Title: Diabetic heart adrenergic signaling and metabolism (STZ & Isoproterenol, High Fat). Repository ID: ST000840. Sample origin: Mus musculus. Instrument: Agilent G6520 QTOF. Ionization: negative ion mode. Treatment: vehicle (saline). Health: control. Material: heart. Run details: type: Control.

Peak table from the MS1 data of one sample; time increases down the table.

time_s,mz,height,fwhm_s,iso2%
459,99.003,1.1e3,12,-
460,173.098,2.5e3,10,-
460,407.145,1.0e3,48,-
460,159.063,1.0e3,17,-
460,825.545,9.1e2,30,-
460,598.488,8.5e2,6,-
461,805.530,1.9e3,57,-
462,787.489,1.2e3,31,-
462,165.043,1.1e3,13,-
463,744.517,1.6e3,50,-
463,176.036,1.5e3,162,-
463,738.486,1.0e3,44,-
463,538.491,9.8e2,47,-
464,796.512,8.7e2,41,-
465,800.518,1.4e3,75,-
465,841.531,1.3e3,10,-
465,271.088,1.0e3,6,-
465,146.020,8.8e2,7,-
466,164.027,1.5e3,11,-
466,120.036,1.3e3,16,-
466,206.003,1.3e3,14,-
466,248.961,1.1e3,46,-
466,769.515,8.0e2,11,-
467,597.507,2.1e3,48,-
467,134.053,1.7e3,13,-
467,136.000,9.2e2,14,-
467,483.101,8.3e2,55,-
467,659.556,8.0e2,42,-
468,154.938,1.5e3,117,-
468,832.492,9.5e2,50,-
468,576.465,8.8e2,27,-
469,115.070,4.4e3,15,-
469,116.956,1.1e3,49,-
469,465.120,8.9e2,10,-
470,854.547,1.7e3,28,-
470,861.513,1.5e3,54,-
471,149.053,2.3e3,13,-
471,830.486,1.9e3,32,-
471,130.060,1.2e3,15,-
471,778.535,1.0e3,39,-
472,761.513,9.6e2,22,-
472,196.069,8.9e2,10,-
472,895.535,8.0e2,9,-
473,575.463,3.8e3,48,-
473,656.552,3.1e3,81,-
473,258.910,1.1e3,38,-
474,834.495,4.2e3,50,-
474,172.089,2.5e3,15,-
474,831.480,1.5e3,29,-
474,806.525,1.4e3,44,-
474,135.026,1.2e3,12,-
474,807.548,8.3e2,10,-
475,122.960,9.4e2,45,-
476,802.537,1.6e3,43,-
476,782.530,9.5e2,19,-
476,191.012,8.6e2,11,-
477,743.517,3.9e3,74,-
477,172.949,2.0e3,145,-
477,751.519,9.5e2,45,-
478,441.116,3.4e3,85,-
478,835.496,1.6e3,50,-
479,860.509,4.3e3,55,-
479,147.030,1.2e3,6,-
479,331.254,8.4e2,12,-
479,201.137,8.1e2,14,-
480,289.045,1.2e3,44,-
480,764.498,9.5e2,55,-
481,128.028,2.7e3,287,-
481,800.527,1.3e3,27,-
482,804.530,3.3e3,69,-
482,203.091,9.4e2,22,-
482,683.569,9.0e2,66,-
483,658.553,1.7e3,61,-
483,442.119,1.5e3,58,-
483,170.074,8.5e2,17,-
484,965.970,1.7e3,159,-
484,211.070,1.2e3,31,-
484,145.084,8.0e2,18,-
485,635.187,1.5e3,67,-
485,285.089,1.5e3,14,-
485,937.975,1.0e3,56,-
485,670.558,8.1e2,12,-
486,761.513,1.6e3,12,-
486,872.521,1.4e3,20,-
486,562.494,9.9e2,45,-
487,600.474,1.6e3,30,-
487,642.537,9.0e2,77,-
488,777.531,1.6e3,96,-
488,822.538,9.1e2,4,-
489,329.222,3.4e3,28,-
489,657.556,1.6e3,80,-
489,285.094,1.6e3,25,-
489,958.563,1.3e3,6,-
489,855.553,8.4e2,20,-
489,592.343,8.4e2,37,-
490,183.954,3.6e3,16,-
491,763.490,2.5e3,54,-
491,328.950,2.0e3,9,-
491,171.094,1.5e3,34,-
491,806.511,1.4e3,12,-
